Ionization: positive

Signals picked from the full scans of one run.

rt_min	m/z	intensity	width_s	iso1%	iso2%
18.67	414.741	8.1e0	4	-	-
18.68	453.786	1.0e1	5	-	-
18.70	160.987	1.2e1	6	-	-
18.71	143.960	4.3e1	33	-	-
18.71	112.962	1.0e1	3	-	-
18.71	145.933	4.6e1	4	-	-
18.71	262.859	1.2e1	5	-	-
18.71	140.992	9.8e0	4	-	-
18.72	263.869	2.3e1	11	-	-
18.72	408.777	1.8e1	6	-	-
18.73	130.969	4.2e1	19	-	-
18.74	114.970	1.6e1	5	-	-
18.75	142.961	3.4e1	13	-	-
18.76	246.867	2.6e1	5	-	-
18.76	145.967	1.4e1	4	-	-
18.76	154.972	1.3e1	5	-	-
18.80	115.969	9.1e0	13	-	-
18.81	100.934	2.6e1	13	-	-
18.86	114.964	1.4e1	4	-	-
18.87	102.097	1.4e1	4	-	-
18.89	163.942	1.9e1	8	-	-
18.90	235.874	1.3e1	8	-	-
18.93	159.967	1.6e1	6	-	-
18.93	130.966	3.0e1	10	-	-
18.93	186.958	2.9e1	8	-	-
18.94	119.938	7.6e0	5	-	-
18.96	142.964	2.4e1	15	-	-
18.97	146.941	2.6e1	2	-	-
18.97	258.887	2.6e1	5	-	-
18.97	107.951	2.3e1	17	-	-
18.97	112.958	9.1e0	4	-	-
18.98	102.089	1.8e1	5	-	-
19.00	114.972	1.4e1	9	-	-
19.00	154.974	9.2e0	5	-	-
19.01	145.932	4.6e1	6	-	-
19.02	155.004	1.5e1	6	-	-
19.04	116.949	9.2e0	6	-	-
19.04	144.954	9.1e0	4	-	-
19.04	182.976	8.6e0	4	-	-
19.05	453.789	1.3e1	4	-	-
19.07	143.963	4.1e1	20	-	-
19.09	128.952	3.2e1	25	-	-
19.10	241.881	8.5e0	3	-	-
19.11	195.910	9.8e0	7	-	-
19.12	102.093	1.9e1	9	-	-
19.12	262.864	1.6e1	3	-	-
19.12	185.985	9.1e0	6	-	-
19.13	246.863	1.5e1	5	-	-
19.13	139.027	8.1e0	3	-	-
19.15	107.952	2.5e1	9	-	-
19.16	263.867	1.5e1	8	-	-
19.17	182.967	1.6e1	6	-	-
19.18	163.941	2.1e1	3	-	-
19.20	158.961	5.5e1	12	-	-
19.20	241.878	9.1e0	4	-	-
19.22	130.970	2.9e1	13	-	-
19.22	186.957	2.7e1	7	-	-
19.29	142.961	2.0e1	7	-	-
19.29	139.960	1.5e1	6	-	-
19.30	100.934	1.9e1	15	-	-
19.31	263.866	1.5e1	5	-	-
19.33	128.954	2.6e1	7	-	-
19.34	145.932	4.5e1	8	-	-
19.34	102.091	2.1e1	7	-	-
19.40	130.967	2.2e1	6	-	-
19.41	145.933	5.4e1	4	-	-
19.42	107.952	2.6e1	18	-	-
19.42	195.912	1.1e1	4	-	-
19.45	258.888	1.4e1	5	-	-
